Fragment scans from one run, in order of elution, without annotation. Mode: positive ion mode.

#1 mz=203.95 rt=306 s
# high (above 30% of base peak)
184.83 174.88 185.86 128.90 74.82 73.82 158.83 131.83
# mid (10-30%)
175.86 69.76 176.87 186.98 82.74 159.86 156.89 177.90 194.83 160.94

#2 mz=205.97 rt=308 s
# high (above 30% of base peak)
187.91 188.88
# mid (10-30%)
186.95 80.66 176.96 190.84 143.84
# low (below 10%)
169.90 148.93 146.84 163.00 134.96 177.97 179.00 190.00 160.98 90.79 205.74

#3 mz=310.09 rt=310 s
# high (above 30% of base peak)
291.90 264.92
# mid (10-30%)
290.96 238.89 139.88 292.89 190.85 172.87 252.75 251.87 216.88 249.88 276.93 250.89
# low (below 10%)
208.93 222.95 194.97 266.94

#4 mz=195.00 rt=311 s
# high (above 30% of base peak)
80.62 166.91 176.83
# mid (10-30%)
175.83 97.76 108.74 177.86 149.91 180.73 73.93 167.88 124.83
# low (below 10%)
134.75 162.69 184.81 126.81 144.78 150.84

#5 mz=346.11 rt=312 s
# high (above 30% of base peak)
327.02 327.95 215.92
# mid (10-30%)
309.93 287.86 328.90 301.01 216.90 190.87
# low (below 10%)
310.92 286.89 288.89 231.89 302.02 269.93 271.98 316.92 213.87

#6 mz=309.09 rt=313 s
# high (above 30% of base peak)
291.93 249.82 194.95 264.94 153.86
# mid (10-30%)
172.98 238.90 291.05 190.87 289.97 178.83 251.83 250.83 217.00 264.08
# low (below 10%)
286.75 176.89 139.86

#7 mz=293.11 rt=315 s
# high (above 30% of base peak)
274.98 250.09 273.91 275.94 265.89 175.98 139.96 249.05 276.98 264.07
# mid (10-30%)
267.05 235.76 248.01 194.97 265.04 233.95 234.89 231.95

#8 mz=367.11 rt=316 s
# high (above 30% of base peak)
349.16 309.92 307.79
# mid (10-30%)
281.00 350.14 114.86 308.80 249.90 348.14
# low (below 10%)
194.83 320.19 190.79 304.14 291.92 251.92 212.89 331.00 325.71

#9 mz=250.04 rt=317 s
# high (above 30% of base peak)
213.86 231.86 232.90 222.90
# mid (10-30%)
240.77 230.94 220.89 191.85 139.95 135.87 204.97 221.90 80.76 238.93 223.89 96.73
# low (below 10%)
210.79 152.86

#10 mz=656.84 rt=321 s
# high (above 30% of base peak)
637.36 399.26
# mid (10-30%)
373.16 638.37 539.86 380.22 597.97 400.25 366.24
# low (below 10%)
351.18 537.80 381.24 620.04 352.20 367.25 619.20 365.25 413.23

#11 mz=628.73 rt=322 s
# high (above 30% of base peak)
609.29 352.19
# mid (10-30%)
353.19 610.16 351.22 370.21 371.22
# low (below 10%)
369.20 373.24 354.23 334.29 607.32 569.81 611.21 570.87 338.31 592.93 511.11

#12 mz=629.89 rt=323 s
# high (above 30% of base peak)
610.41 373.21
# mid (10-30%)
611.50 353.18 352.23 570.98 592.93 512.78 354.18 612.38
# low (below 10%)
571.97 371.29 351.26 560.62 511.00 513.83 594.01 374.28

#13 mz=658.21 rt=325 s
# high (above 30% of base peak)
638.36 639.28 598.87 640.20 400.28 540.80 399.27 620.73 374.23 373.21
# mid (10-30%)
375.21 599.82 401.36 319.10 641.28 413.17 539.90 367.12

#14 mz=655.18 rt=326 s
# high (above 30% of base peak)
635.35
# mid (10-30%)
379.26 636.37 365.26 351.24 378.25
# low (below 10%)
352.23 397.26 366.28 383.25 369.24 380.27 637.41 396.26 377.28 353.26 399.29 370.25

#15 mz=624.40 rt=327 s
# high (above 30% of base peak)
605.29 349.23 351.21 606.30
# mid (10-30%)
367.20 369.23 350.21 323.15
# low (below 10%)
607.35 352.23 377.19 333.20 331.19 341.13 368.19 337.20 587.11 324.19

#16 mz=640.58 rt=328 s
# high (above 30% of base peak)
621.32 351.19 365.21
# mid (10-30%)
622.36 369.20 383.21 352.23 366.20
# low (below 10%)
370.21 384.28 347.29 333.23 623.35 603.35 337.27 353.34 595.09 581.86

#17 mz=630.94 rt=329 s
# high (above 30% of base peak)
514.91 573.11 373.20 572.00 513.77 613.14 562.72 512.78 583.91 594.89 593.97 511.86 611.90
# mid (10-30%)
515.80 561.81 584.84 563.65 570.99

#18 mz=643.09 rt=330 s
# high (above 30% of base peak)
623.34
# mid (10-30%)
624.37 352.19 353.30 367.17 351.22 625.16 366.13
# low (below 10%)
605.92 385.20 370.18 369.13 583.97 384.30 625.86 596.75 365.28 607.09

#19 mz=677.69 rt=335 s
# high (above 30% of base peak)
377.19 659.35 395.23
# mid (10-30%)
378.18 660.38 359.23
# low (below 10%)
396.23 335.29 331.25 535.39 360.25 263.20 641.36 379.24 560.41 349.13

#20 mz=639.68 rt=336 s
# high (above 30% of base peak)
621.36 351.20 365.23 620.40
# mid (10-30%)
369.17 622.32 383.23 352.24 366.24
# low (below 10%)
333.21 378.29 337.26 347.22 377.24 338.23 370.23 384.24 305.25

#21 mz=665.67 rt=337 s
# high (above 30% of base peak)
647.31 377.19 365.26 395.25
# mid (10-30%)
378.17 648.37 383.26 359.35
# low (below 10%)
646.14 366.28 548.65 396.23 363.21 546.44 629.57 351.17 347.18 523.39

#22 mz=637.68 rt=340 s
# high (above 30% of base peak)
619.33 377.19
# mid (10-30%)
620.28 337.17 349.21 363.21 395.25 351.24
# low (below 10%)
594.09 365.22 378.26 367.20 355.21 350.25 381.26 520.95 601.13 369.24

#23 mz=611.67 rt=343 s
# high (above 30% of base peak)
593.27 337.19 351.21
# mid (10-30%)
355.14 594.22 369.19 338.22 323.20
# low (below 10%)
592.20 319.21 352.22 333.19 575.25 356.25 341.21 350.24 494.82 553.91

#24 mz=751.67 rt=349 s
# high (above 30% of base peak)
495.26 496.25 497.24
# low (below 10%)
498.26 575.43 709.36 641.50 707.47 720.52 576.32 634.80 482.31 494.61 735.54 642.69 509.41 718.44 693.38

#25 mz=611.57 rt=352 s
# high (above 30% of base peak)
593.31 337.17 351.22
# mid (10-30%)
355.23 594.29 369.20 592.26
# low (below 10%)
323.22 338.18 319.20 352.21 574.99 333.28 575.90 341.21 494.83 552.61 356.22

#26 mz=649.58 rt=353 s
# high (above 30% of base peak)
631.27 349.18 377.20 367.17
# mid (10-30%)
632.24 395.22 331.23 378.21 350.20
# low (below 10%)
534.42 359.23 613.06 368.28 591.86 630.15 532.06 396.20 591.02

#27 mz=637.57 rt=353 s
# high (above 30% of base peak)
619.36 377.17
# mid (10-30%)
620.34 337.22 349.16 395.19 351.06
# low (below 10%)
363.24 367.11 618.52 365.22 355.26 338.20 369.36 359.26 518.99 352.15 345.31

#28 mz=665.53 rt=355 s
# high (above 30% of base peak)
647.36 377.24 648.32
# mid (10-30%)
608.22 646.21 395.21 365.19 547.56 383.40 378.45 548.76 605.99 620.18
# low (below 10%)
351.40 606.81 622.32 293.63 396.36

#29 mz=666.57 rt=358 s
# high (above 30% of base peak)
647.37 377.29
# mid (10-30%)
648.41 365.27 395.19 378.30 383.23
# low (below 10%)
649.39 359.20 366.18 396.21 384.31 347.17 351.25 379.21 413.21 337.29 549.48

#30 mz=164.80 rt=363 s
# high (above 30% of base peak)
120.71 146.83
# mid (10-30%)
150.82 136.97 108.89 149.81
# low (below 10%)
132.73 145.83 122.92 94.77 134.82 135.81 119.80 118.90 80.84 121.89 106.89 164.87

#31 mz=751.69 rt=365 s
# high (above 30% of base peak)
495.28 497.30 496.28
# low (below 10%)
498.30 575.41 732.34 733.40 709.36 641.52 714.69 693.72 707.41 715.63 509.26 494.31 611.36 734.23 576.51

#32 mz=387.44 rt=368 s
# high (above 30% of base peak)
369.17 368.18
# mid (10-30%)
328.76
# low (below 10%)
258.02 300.03 326.71 370.15 300.98 270.77 351.12 343.10 330.01 318.87 268.91 236.07 358.95 198.98 271.88

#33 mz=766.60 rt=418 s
# high (above 30% of base peak)
495.26 589.43 511.28 590.42 496.26
# mid (10-30%)
512.26 509.30 497.35 723.39 625.51 650.86 649.88 750.59 510.35
# low (below 10%)
748.35 748.88 647.83 449.12

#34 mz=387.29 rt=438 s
# high (above 30% of base peak)
369.14 368.11 299.97 328.87
# mid (10-30%)
327.95 370.09 325.93 330.04 270.82 257.92 326.88 213.81 268.74 300.97 318.75 271.98
# low (below 10%)
341.98 287.96

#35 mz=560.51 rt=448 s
# high (above 30% of base peak)
542.22 501.00 443.90 543.23 442.92 444.85 501.96
# mid (10-30%)
522.98 502.84 541.14 523.99 524.88 441.88 440.95 499.98 513.82 492.75 514.98

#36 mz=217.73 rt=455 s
# high (above 30% of base peak)
130.74 80.62
# mid (10-30%)
198.84
# low (below 10%)
172.95 90.70 160.92 188.96 148.68 158.75 199.81 98.73 202.72 174.93 147.02 184.93 131.86 159.89 133.00

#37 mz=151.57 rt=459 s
# high (above 30% of base peak)
132.84 94.80 108.90 122.85
# mid (10-30%)
134.88 106.90 80.74 133.93 123.87 109.77 119.92 82.67
# low (below 10%)
92.95 95.84 120.89 118.84 104.88 107.89

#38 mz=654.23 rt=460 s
# high (above 30% of base peak)
634.37 635.42
# mid (10-30%)
378.26 351.20 365.28 377.27 636.46 352.21 379.23 396.27
# low (below 10%)
395.27 536.82 383.28 369.21 370.27 366.25 617.95 397.29

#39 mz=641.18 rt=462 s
# high (above 30% of base peak)
621.32 622.30 351.21 365.24
# mid (10-30%)
623.38 369.20 603.88 523.84 581.98 605.02 383.22 352.24 524.85 582.97 595.02 366.24
# low (below 10%)
572.80 583.84

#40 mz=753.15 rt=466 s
# high (above 30% of base peak)
495.27 496.26 497.28
# mid (10-30%)
635.76 709.36 636.83
# low (below 10%)
498.34 634.74 734.37 695.72 715.76 733.63 694.43 633.74 577.45 706.74 716.64 705.76

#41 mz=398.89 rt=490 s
# high (above 30% of base peak)
381.00 379.92 339.84 382.09 341.95 329.94 361.89 281.79
# mid (10-30%)
330.88 340.84 271.94 363.01 363.94 313.15 383.04 370.09 337.99 250.08

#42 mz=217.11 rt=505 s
# high (above 30% of base peak)
130.77 80.64
# mid (10-30%)
198.84
# low (below 10%)
197.85 90.69 148.69 158.79 172.97 160.94 188.87 98.70 199.96 146.89 145.79 175.02 173.88 96.74 131.88

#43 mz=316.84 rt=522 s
# high (above 30% of base peak)
298.98 298.07 259.87
# mid (10-30%)
280.96 258.77 257.85 288.92 271.04 255.90 256.83 300.05 248.80 139.94 202.02
# low (below 10%)
198.70 273.03 96.72 279.89

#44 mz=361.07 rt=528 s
# high (above 30% of base peak)
342.92 343.95 301.82 341.86 325.94
# mid (10-30%)
302.93 304.00 244.78 213.84 316.98 242.83
# low (below 10%)
139.96 291.86 319.75 292.87 331.94 315.97 331.05

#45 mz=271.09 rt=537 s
# high (above 30% of base peak)
213.86
# mid (10-30%)
254.81 253.83 252.85
# low (below 10%)
255.83 251.91 256.82 242.99 80.65 270.85 212.86 98.77 210.96 139.91 96.75 257.90 134.82 175.92

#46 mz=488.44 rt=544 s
# high (above 30% of base peak)
470.25 471.20 400.94 413.21
# mid (10-30%)
429.88 430.95 452.06 372.81 469.16 369.90 370.79 453.09 418.69 371.93 428.92 427.88 442.03
# low (below 10%)
414.31

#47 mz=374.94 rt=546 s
# high (above 30% of base peak)
357.96 356.02 357.01 316.93
# mid (10-30%)
317.96 315.99 258.77 256.81 313.92 338.94 306.83 339.99 259.88
# low (below 10%)
305.96 257.80 314.95 359.03 337.88

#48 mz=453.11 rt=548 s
# high (above 30% of base peak)
434.01 435.09 393.92 367.02 436.02 280.99 395.93 394.84 415.96 335.82 336.87 408.03
# mid (10-30%)
416.98 391.97 392.88 417.98 384.80 338.01

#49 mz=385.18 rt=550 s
# high (above 30% of base peak)
325.87 367.04 365.97 326.78
# mid (10-30%)
323.78 327.97 368.06 310.07 268.75 267.93 348.05 265.94 324.80
# low (below 10%)
298.98 300.00 343.66 348.95 316.83

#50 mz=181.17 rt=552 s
# high (above 30% of base peak)
162.86 148.83
# mid (10-30%)
152.85 134.82 164.97
# low (below 10%)
165.96 153.90 161.91 163.81 166.87 180.83 84.86 135.92 120.98 138.91 136.94 124.98 137.90

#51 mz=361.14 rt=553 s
# high (above 30% of base peak)
342.99 343.97 325.91 342.05 303.83 301.82
# mid (10-30%)
244.78 302.87 213.86 319.48 321.61 317.07 242.83
# low (below 10%)
292.83 300.81 323.89 287.97 324.89

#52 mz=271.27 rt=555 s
# high (above 30% of base peak)
213.86
# mid (10-30%)
252.91 253.90 254.83 252.09
# low (below 10%)
255.89 256.80 242.88 226.95 80.62 212.83 234.82 211.02 82.77 228.98 225.95 172.99 134.98

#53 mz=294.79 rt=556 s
# high (above 30% of base peak)
276.96 224.77 250.99 276.02 249.99 226.76 266.98 175.94 278.06
# mid (10-30%)
139.92 208.99 207.00 248.99 194.94 266.00 236.94 252.00 268.87

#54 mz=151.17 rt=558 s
# high (above 30% of base peak)
132.83 108.83 94.77 122.86
# mid (10-30%)
121.83 106.84 133.81 150.86 134.91 80.85 107.85 92.75 123.88 82.79 119.88 117.91
# low (below 10%)
93.87 120.86

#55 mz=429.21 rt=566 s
# high (above 30% of base peak)
358.43 340.89 358.98 410.98 369.85
# mid (10-30%)
359.72 411.99 342.01 409.91 371.91 370.87 367.79 309.96
# low (below 10%)
310.87 312.82 360.95 393.07 368.88

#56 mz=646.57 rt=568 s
# high (above 30% of base peak)
628.35 627.24 530.86 629.43 588.90 611.06 587.94 587.05 533.51 600.85 609.96 528.86 609.09 578.64 529.76
# mid (10-30%)
527.85 599.24 599.98

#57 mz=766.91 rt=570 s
# high (above 30% of base peak)
495.26 589.40 511.31 649.80 590.44 707.79 650.82 647.77 748.60 729.91
# mid (10-30%)
496.28 497.28 648.83 708.82 720.39 719.53 509.29 698.55

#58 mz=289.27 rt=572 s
# high (above 30% of base peak)
158.83 229.82 269.95
# mid (10-30%)
270.93 271.89
# low (below 10%)
213.88 173.81 230.96 159.85 227.92 243.95 231.90 175.97 220.83 245.00 176.80 133.93 194.79

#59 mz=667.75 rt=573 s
# high (above 30% of base peak)
649.47 648.51 650.50 631.76 550.87 551.84
# mid (10-30%)
609.98 393.24 648.00 608.82 630.90 549.95 552.82 622.01 607.71 620.90 411.33 548.86

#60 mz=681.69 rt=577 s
# high (above 30% of base peak)
663.27 662.18 565.85 622.77 564.75 664.37 623.89 563.80 645.07
# mid (10-30%)
644.02 646.07 621.88 634.83 566.80 612.43 562.24 620.88 635.68

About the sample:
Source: Vibrio coralliilyticus
Instrument: LTQ FT
Preparation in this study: Microbial colonies sampled directly with a Prosolia flow-probe liquid microjunction surface sampling; MS1 acquisition on LTQ FT.
Method: flow-probe liquid microjunction sampling, LTQ FT, MS1
Material: microbial culture
Dataset: 40 Microbial Strains Worldwide Real-Time Metabolomics Using Flow-Probe Raw Thermo Files
